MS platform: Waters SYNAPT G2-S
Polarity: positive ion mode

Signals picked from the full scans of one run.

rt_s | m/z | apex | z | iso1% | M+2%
604 | 493.222 | 3.3e2 | - | - | -
607 | 199.180 | 1.3e3 | - | - | -
607 | 213.146 | 9.2e2 | - | - | -
607 | 332.330 | 7.3e2 | - | - | -
607 | 194.128 | 4.8e2 | - | - | -
607 | 187.094 | 4.4e2 | - | - | -
607 | 402.358 | 3.9e2 | - | - | -
612 | 317.120 | 2.7e3 | - | - | -
612 | 284.294 | 2.0e3 | - | - | -
612 | 201.073 | 1.0e3 | - | - | -
612 | 385.232 | 9.5e2 | - | - | -
612 | 218.108 | 5.3e2 | - | - | -
612 | 259.115 | 3.6e2 | - | - | -
612 | 157.084 | 3.5e2 | - | - | -
612 | 221.163 | 2.9e2 | - | - | -
612 | 572.743 | 2.8e2 | - | - | -
612 | 172.112 | 2.7e2 | - | - | -
612 | 203.129 | 2.7e2 | - | - | -
612 | 100.076 | 2.6e2 | - | - | -
612 | 384.750 | 2.3e2 | - | - | -
612 | 359.104 | 1.8e2 | - | - | -
615 | 383.311 | 6.1e2 | - | - | -
615 | 305.155 | 4.3e2 | - | - | -
615 | 229.155 | 3.7e2 | - | - | -
615 | 329.191 | 2.7e2 | - | - | -
615 | 150.091 | 2.3e2 | - | - | -
620 | 233.078 | 7.0e2 | - | - | -
620 | 368.869 | 6.5e2 | - | - | -
620 | 230.247 | 5.6e2 | - | - | -
620 | 370.867 | 3.2e2 | - | - | -
620 | 259.078 | 2.7e2 | - | - | -
623 | 245.099 | 9.4e2 | - | - | -
623 | 530.848 | 4.7e2 | - | - | -
623 | 734.808 | 4.5e2 | - | - | -
623 | 258.279 | 4.0e2 | - | - | -
623 | 650.852 | 4.0e2 | - | - | -
623 | 103.076 | 3.6e2 | - | - | -
623 | 232.169 | 2.7e2 | - | - | -
623 | 441.300 | 2.5e2 | - | - | -
623 | 312.910 | 2.3e2 | - | - | -
623 | 163.086 | 2.0e2 | - | - | -
623 | 172.152 | 2.0e2 | - | - | -
628 | 430.912 | 8.3e2 | - | - | -
628 | 271.151 | 6.7e2 | - | - | -
628 | 382.315 | 6.2e2 | - | - | -
628 | 231.121 | 5.1e2 | - | - | -
628 | 546.816 | 4.8e2 | - | - | -
628 | 509.198 | 4.3e2 | - | - | -
628 | 559.091 | 4.0e2 | - | - | -
628 | 355.279 | 3.9e2 | - | - | -
628 | 637.244 | 3.6e2 | - | - | -
628 | 504.843 | 2.7e2 | - | - | -
628 | 792.765 | 2.6e2 | - | - | -
628 | 406.177 | 2.4e2 | - | - | -
628 | 108.948 | 1.8e2 | - | - | -
632 | 152.118 | 9.2e2 | - | - | -
632 | 139.123 | 6.2e2 | - | - | -
632 | 151.098 | 3.6e2 | - | - | -
632 | 175.097 | 2.0e2 | - | - | -
635 | 274.098 | 4.2e2 | - | - | -
635 | 566.885 | 4.1e2 | - | - | -
635 | 449.196 | 3.9e2 | - | - | -
635 | 182.190 | 3.2e2 | - | - | -
635 | 126.086 | 2.9e2 | - | - | -
635 | 152.107 | 2.2e2 | - | - | -
635 | 488.781 | 2.2e2 | - | - | -
635 | 214.112 | 1.6e2 | - | - | -
640 | 724.780 | 4.4e2 | - | - | -
640 | 174.082 | 4.1e2 | - | - | -
640 | 134.096 | 3.7e2 | - | - | -
640 | 161.107 | 3.3e2 | - | - | -
640 | 113.071 | 3.0e2 | - | - | -
640 | 172.096 | 2.7e2 | - | - | -
640 | 175.122 | 2.4e2 | - | - | -
643 | 273.167 | 1.9e3 | 1 | 24 | -
643 | 174.127 | 1.1e3 | - | - | -
643 | 553.380 | 9.4e2 | - | - | -
643 | 303.105 | 6.2e2 | - | - | -
643 | 266.843 | 2.5e2 | - | - | -
643 | 255.059 | 2.1e2 | - | - | -
648 | 151.087 | 4.9e2 | - | - | -
648 | 147.092 | 4.8e2 | - | - | -
648 | 168.138 | 2.5e2 | - | - | -
648 | 221.076 | 2.4e2 | - | - | -
648 | 509.194 | 2.2e2 | - | - | -
648 | 204.149 | 2.0e2 | - | - | -
651 | 588.803 | 3.1e2 | - | - | -
651 | 207.124 | 3.0e2 | - | - | -
651 | 206.129 | 2.9e2 | - | - | -
651 | 140.069 | 2.8e2 | - | - | -
651 | 498.901 | 2.8e2 | - | - | -
651 | 640.821 | 1.8e2 | - | - | -
656 | 610.184 | 2.5e3 | - | - | -
656 | 164.118 | 7.3e2 | - | - | -
656 | 201.111 | 4.2e2 | - | - | -
656 | 166.134 | 3.8e2 | - | - | -
656 | 367.151 | 3.7e2 | - | - | -
656 | 437.205 | 2.9e2 | - | - | -
656 | 834.734 | 2.9e2 | - | - | -
656 | 289.157 | 2.7e2 | - | - | -
656 | 174.092 | 2.4e2 | - | - | -
656 | 725.292 | 2.2e2 | - | - | -
656 | 243.929 | 2.2e2 | - | - | -
656 | 782.726 | 2.0e2 | - | - | -
656 | 287.144 | 2.0e2 | - | - | -
656 | 156.081 | 1.9e2 | - | - | -
656 | 634.873 | 1.9e2 | - | - | -
656 | 199.126 | 1.7e2 | - | - | -
660 | 457.270 | 3.0e3 | 1 | 29 | -
660 | 441.296 | 2.2e3 | 1 | 29 | -
660 | 582.398 | 1.7e3 | - | - | -
660 | 396.872 | 4.0e2 | - | - | -
660 | 163.123 | 3.9e2 | - | - | -
660 | 587.247 | 3.3e2 | - | - | -
660 | 421.320 | 2.3e2 | - | - | -
660 | 756.728 | 1.9e2 | - | - | -
660 | 200.184 | 1.8e2 | - | - | -
663 | 708.805 | 2.6e2 | - | - | -
663 | 846.695 | 2.1e2 | - | - | -
663 | 361.245 | 2.1e2 | - | - | -
663 | 191.117 | 1.7e2 | - | - | -
668 | 318.124 | 4.9e2 | - | - | -
668 | 304.301 | 4.2e2 | - | - | -
668 | 426.822 | 3.8e2 | - | - | -
668 | 565.232 | 2.8e2 | - | - | -
671 | 245.136 | 4.2e2 | - | - | -
671 | 132.079 | 3.5e2 | - | - | -
671 | 766.759 | 2.9e2 | - | - | -
671 | 417.113 | 2.7e2 | - | - | -
671 | 141.102 | 2.2e2 | - | - | -
671 | 121.076 | 2.1e2 | - | - | -
676 | 257.136 | 1.4e3 | - | - | -
676 | 406.175 | 2.5e2 | - | - | -
676 | 402.816 | 2.3e2 | - | - | -
676 | 204.114 | 2.1e2 | - | - | -
679 | 685.433 | 2.7e3 | - | - | -
679 | 465.171 | 7.0e2 | - | - | -
679 | 384.844 | 4.8e2 | - | - | -
679 | 808.740 | 3.6e2 | - | - | -
679 | 471.288 | 2.7e2 | - | - | -
684 | 663.453 | 1.2e3 | - | - | -
684 | 192.114 | 4.8e2 | - | - | -
684 | 362.148 | 3.5e2 | - | - | -
684 | 195.122 | 2.9e2 | - | - | -
684 | 681.272 | 2.5e2 | - | - | -
687 | 357.146 | 8.3e2 | - | - | -
687 | 164.107 | 4.1e2 | - | - | -
687 | 630.780 | 3.7e2 | - | - | -
687 | 385.292 | 3.6e2 | - | - | -
687 | 414.212 | 3.5e2 | - | - | -
687 | 327.381 | 3.2e2 | - | - | -
687 | 325.271 | 3.0e2 | - | - | -
687 | 373.218 | 2.8e2 | - | - | -
691 | 137.107 | 9.8e2 | - | - | -
691 | 362.927 | 8.5e2 | - | - | -
691 | 373.119 | 6.9e2 | - | - | -
691 | 236.167 | 4.5e2 | - | - | -
691 | 436.859 | 4.1e2 | - | - | -
691 | 691.487 | 4.0e2 | - | - | -
691 | 208.144 | 3.0e2 | - | - | -
691 | 274.173 | 2.6e2 | - | - | -
691 | 126.111 | 2.5e2 | - | - | -
691 | 564.790 | 2.3e2 | - | - | -
691 | 520.815 | 2.2e2 | - | - | -
696 | 377.119 | 1.2e3 | 1 | 20 | -
696 | 243.120 | 8.8e2 | - | - | -
696 | 218.109 | 6.0e2 | - | - | -
696 | 168.114 | 3.6e2 | - | - | -
696 | 175.122 | 3.4e2 | - | - | -
696 | 656.793 | 3.3e2 | - | - | -
696 | 126.066 | 3.2e2 | - | - | -
696 | 371.124 | 3.2e2 | - | - | -
696 | 203.129 | 2.5e2 | - | - | -
696 | 305.100 | 2.3e2 | - | - | -
696 | 187.143 | 1.9e2 | - | - | -
699 | 271.187 | 7.2e2 | - | - | -
699 | 766.753 | 4.9e2 | - | - | -
699 | 174.102 | 4.4e2 | - | - | -
699 | 786.820 | 3.4e2 | - | - | -
699 | 145.985 | 3.1e2 | - | - | -
699 | 317.048 | 2.7e2 | - | - | -
699 | 345.185 | 2.3e2 | - | - | -
699 | 818.756 | 2.0e2 | - | - | -
699 | 169.134 | 1.9e2 | - | - | -
699 | 553.223 | 1.6e2 | - | - | -
704 | 240.003 | 6.8e2 | - | - | -
704 | 376.217 | 5.8e2 | - | - | -
704 | 530.851 | 5.6e2 | - | - | -
704 | 156.042 | 3.9e2 | - | - | -
704 | 229.104 | 3.4e2 | - | - | -
704 | 136.048 | 3.0e2 | - | - | -
704 | 164.144 | 2.9e2 | - | - | -
704 | 470.804 | 2.8e2 | - | - | -
704 | 153.066 | 2.8e2 | - | - | -
704 | 380.899 | 2.6e2 | - | - | -
704 | 126.102 | 2.4e2 | - | - | -
704 | 381.114 | 2.1e2 | - | - | -
707 | 266.841 | 4.1e2 | - | - | -
707 | 165.136 | 3.2e2 | - | - | -
707 | 195.113 | 2.7e2 | - | - | -
707 | 231.098 | 2.4e2 | - | - | -
707 | 126.091 | 2.0e2 | - | - | -
707 | 817.661 | 2.0e2 | - | - | -
707 | 782.729 | 2.0e2 | - | - | -
707 | 255.156 | 1.9e2 | - | - | -
712 | 109.076 | 9.2e2 | - | - | -
712 | 150.103 | 8.4e2 | - | - | -
712 | 133.076 | 4.6e2 | - | - | -
712 | 164.128 | 2.9e2 | - | - | -
712 | 100.075 | 2.7e2 | - | - | -
712 | 845.694 | 2.4e2 | 1 | 83 | -
712 | 178.158 | 2.1e2 | - | - | -
712 | 653.282 | 2.0e2 | - | - | -
715 | 111.092 | 1.0e3 | - | - | -
715 | 326.886 | 8.1e2 | - | - | -
715 | 779.144 | 7.9e2 | - | - | -
715 | 274.169 | 3.0e2 | - | - | -
715 | 154.098 | 2.8e2 | - | - | -
715 | 259.092 | 2.7e2 | - | - | -
715 | 536.793 | 2.6e2 | - | - | -
715 | 329.230 | 2.3e2 | - | - | -
715 | 359.201 | 2.1e2 | - | - | -
719 | 780.144 | 8.1e2 | 1 | 56 | -
719 | 779.155 | 4.6e2 | - | - | -
719 | 178.134 | 4.3e2 | - | - | -
719 | 301.159 | 4.2e2 | - | - | -
719 | 758.219 | 3.9e2 | - | - | -
719 | 672.767 | 3.0e2 | - | - | -
719 | 402.358 | 2.9e2 | - | - | -
719 | 400.218 | 2.9e2 | - | - | -
719 | 313.160 | 2.6e2 | - | - | -
719 | 639.257 | 2.3e2 | - | - | -
723 | 230.248 | 7.1e2 | - | - | -
723 | 759.218 | 4.2e2 | - | - | -
723 | 103.076 | 3.3e2 | - | - | -
723 | 350.265 | 3.0e2 | - | - | -
723 | 430.241 | 2.4e2 | - | - | -
723 | 160.087 | 2.1e2 | - | - | -
723 | 447.892 | 2.1e2 | - | - | -
723 | 832.673 | 1.5e2 | - | - | -
727 | 289.068 | 6.9e2 | - | - | -
727 | 734.803 | 5.6e2 | - | - | -
727 | 255.120 | 4.6e2 | - | - | -
727 | 190.134 | 4.2e2 | - | - | -
727 | 247.165 | 3.4e2 | - | - | -
727 | 182.058 | 3.3e2 | - | - | -
727 | 557.098 | 3.2e2 | - | - | -
727 | 178.098 | 2.8e2 | - | - | -
727 | 199.124 | 2.2e2 | - | - | -
727 | 684.792 | 2.1e2 | - | - | -
727 | 192.124 | 1.9e2 | - | - | -
727 | 565.233 | 1.8e2 | - | - | -
732 | 138.103 | 1.2e3 | - | - | -
732 | 147.092 | 5.6e2 | - | - | -
732 | 157.083 | 2.6e2 | - | - | -
732 | 273.130 | 2.5e2 | - | - | -
735 | 301.161 | 7.7e2 | - | - | -
735 | 294.938 | 5.0e2 | - | - | -
735 | 188.119 | 4.0e2 | - | - | -
735 | 155.154 | 3.5e2 | - | - | -
735 | 725.295 | 2.3e2 | - | - | -
735 | 606.330 | 2.2e2 | - | - | -
735 | 844.689 | 1.9e2 | - | - | -
735 | 172.110 | 1.9e2 | - | - | -
735 | 313.212 | 1.5e2 | - | - | -
740 | 194.129 | 3.9e2 | - | - | -
740 | 287.146 | 3.8e2 | - | - | -
740 | 165.139 | 3.6e2 | - | - | -
740 | 561.965 | 3.3e2 | - | - | -
740 | 217.145 | 3.3e2 | - | - | -
740 | 245.115 | 3.1e2 | - | - | -
740 | 637.240 | 2.9e2 | - | - | -
740 | 262.180 | 2.7e2 | - | - | -
740 | 461.141 | 2.6e2 | - | - | -
740 | 417.115 | 2.2e2 | - | - | -
740 | 366.141 | 2.0e2 | - | - | -
740 | 163.087 | 1.9e2 | - | - | -
740 | 444.239 | 1.9e2 | - | - | -
743 | 283.225 | 3.0e2 | - | - | -
743 | 162.114 | 1.8e2 | - | - | -
747 | 361.144 | 1.3e3 | - | - | -
747 | 304.298 | 4.0e2 | - | - | -
747 | 357.146 | 2.8e2 | - | - | -
747 | 259.078 | 2.6e2 | - | - | -
747 | 221.162 | 2.6e2 | - | - | -
747 | 172.153 | 2.5e2 | - | - | -
747 | 337.233 | 2.2e2 | - | - | -
751 | 162.103 | 1.2e3 | - | - | -
751 | 230.140 | 5.6e2 | - | - | -
751 | 787.579 | 4.0e2 | - | - | -
751 | 255.977 | 3.5e2 | - | - | -
751 | 632.785 | 2.8e2 | - | - | -
751 | 164.144 | 2.5e2 | - | - | -
751 | 327.380 | 1.9e2 | - | - | -
755 | 421.145 | 8.7e2 | - | - | -
755 | 110.071 | 7.8e2 | - | - | -
755 | 165.102 | 4.2e2 | - | - | -
755 | 259.115 | 4.0e2 | - | - | -
755 | 750.848 | 3.8e2 | - | - | -
755 | 286.951 | 2.7e2 | - | - | -
755 | 267.098 | 2.5e2 | - | - | -
755 | 798.702 | 2.3e2 | - | - | -
755 | 121.040 | 2.3e2 | - | - | -
755 | 164.106 | 2.2e2 | - | - | -
759 | 109.076 | 9.1e2 | - | - | -
759 | 243.123 | 7.8e2 | - | - | -
759 | 166.134 | 4.3e2 | - | - | -
759 | 167.118 | 4.0e2 | - | - | -
759 | 581.326 | 3.7e2 | - | - | -
759 | 305.156 | 3.5e2 | - | - | -
759 | 192.150 | 3.3e2 | - | - | -
759 | 177.116 | 3.2e2 | - | - | -
759 | 681.270 | 3.1e2 | - | - | -
759 | 189.051 | 3.0e2 | - | - | -
759 | 359.204 | 3.0e2 | - | - | -
759 | 536.793 | 2.8e2 | - | - | -
759 | 334.098 | 2.8e2 | - | - | -
759 | 398.238 | 2.3e2 | - | - | -
759 | 126.066 | 1.9e2 | - | - | -
763 | 175.132 | 5.0e2 | - | - | -
763 | 153.102 | 4.3e2 | - | - | -
763 | 355.285 | 3.2e2 | - | - | -
763 | 190.109 | 2.9e2 | - | - | -
763 | 126.091 | 2.7e2 | - | - | -
763 | 181.117 | 2.6e2 | - | - | -
763 | 772.363 | 2.6e2 | - | - | -
768 | 483.178 | 4.5e2 | - | - | -
768 | 149.107 | 4.5e2 | - | - | -
768 | 467.204 | 4.3e2 | - | - | -
768 | 766.749 | 3.8e2 | - | - | -
768 | 335.128 | 3.4e2 | - | - | -
768 | 165.138 | 3.4e2 | - | - | -
768 | 430.243 | 3.0e2 | - | - | -
768 | 124.076 | 2.8e2 | - | - | -
768 | 289.156 | 2.6e2 | - | - | -
768 | 143.959 | 1.9e2 | - | - | -
771 | 125.107 | 1.9e3 | - | - | -
771 | 546.825 | 4.5e2 | - | - | -
771 | 245.134 | 3.6e2 | - | - | -
771 | 135.093 | 2.8e2 | - | - | -
771 | 377.175 | 2.0e2 | - | - | -
771 | 121.076 | 1.9e2 | - | - | -
775 | 179.064 | 1.2e3 | - | - | -
775 | 598.841 | 5.4e2 | - | - | -
775 | 179.119 | 5.1e2 | - | - | -
775 | 133.077 | 3.8e2 | - | - | -
775 | 637.242 | 3.5e2 | - | - | -
775 | 277.105 | 3.4e2 | - | - | -
775 | 280.095 | 3.1e2 | - | - | -
775 | 366.137 | 2.7e2 | - | - | -
775 | 231.098 | 1.9e2 | - | - | -
779 | 224.030 | 6.8e2 | - | - | -
779 | 151.123 | 5.6e2 | - | - | -
779 | 103.076 | 4.5e2 | - | - | -
779 | 135.091 | 4.1e2 | - | - | -
779 | 167.080 | 3.0e2 | - | - | -
779 | 509.199 | 2.4e2 | - | - | -
779 | 553.223 | 2.1e2 | - | - | -
779 | 204.150 | 1.9e2 | - | - | -
783 | 123.092 | 1.8e3 | - | - | -
783 | 333.094 | 1.3e3 | - | - | -
783 | 381.109 | 6.5e2 | - | - | -
783 | 354.284 | 6.3e2 | - | - | -
783 | 150.977 | 4.1e2 | - | - | -
783 | 175.124 | 3.4e2 | - | - | -
783 | 280.098 | 3.4e2 | - | - | -
783 | 156.042 | 3.0e2 | - | - | -
783 | 167.101 | 2.5e2 | - | - | -
787 | 465.174 | 5.4e2 | - | - | -
787 | 191.129 | 5.2e2 | - | - | -
787 | 166.109 | 4.5e2 | - | - | -
787 | 350.264 | 3.4e2 | - | - | -
787 | 194.129 | 3.2e2 | - | - | -
787 | 461.143 | 3.1e2 | - | - | -
791 | 375.213 | 2.3e3 | - | - | -
791 | 137.108 | 1.0e3 | - | - | -
791 | 164.128 | 9.8e2 | - | - | -
791 | 109.076 | 7.2e2 | - | - | -
791 | 136.087 | 6.8e2 | - | - | -
791 | 139.098 | 5.6e2 | - | - | -
791 | 180.113 | 5.6e2 | - | - | -
791 | 168.113 | 3.7e2 | - | - | -
791 | 259.916 | 3.6e2 | - | - | -
796 | 105.954 | 3.4e3 | - | - | -
796 | 146.980 | 2.0e3 | - | - | -
796 | 387.135 | 1.7e3 | - | - | -
796 | 122.097 | 1.2e3 | - | - | -
796 | 139.915 | 1.1e3 | - | - | -
796 | 630.778 | 9.9e2 | - | - | -
796 | 110.071 | 9.5e2 | - | - | -
796 | 290.074 | 8.5e2 | - | - | -
796 | 178.122 | 6.7e2 | - | - | -
796 | 341.265 | 6.5e2 | - | - | -
796 | 449.196 | 6.4e2 | - | - | -
796 | 331.207 | 5.9e2 | - | - | -
796 | 699.781 | 4.9e2 | - | - | -
796 | 289.123 | 4.8e2 | - | - | -
796 | 220.111 | 4.8e2 | - | - | -
796 | 612.180 | 3.7e2 | - | - | -
796 | 333.148 | 3.5e2 | - | - | -
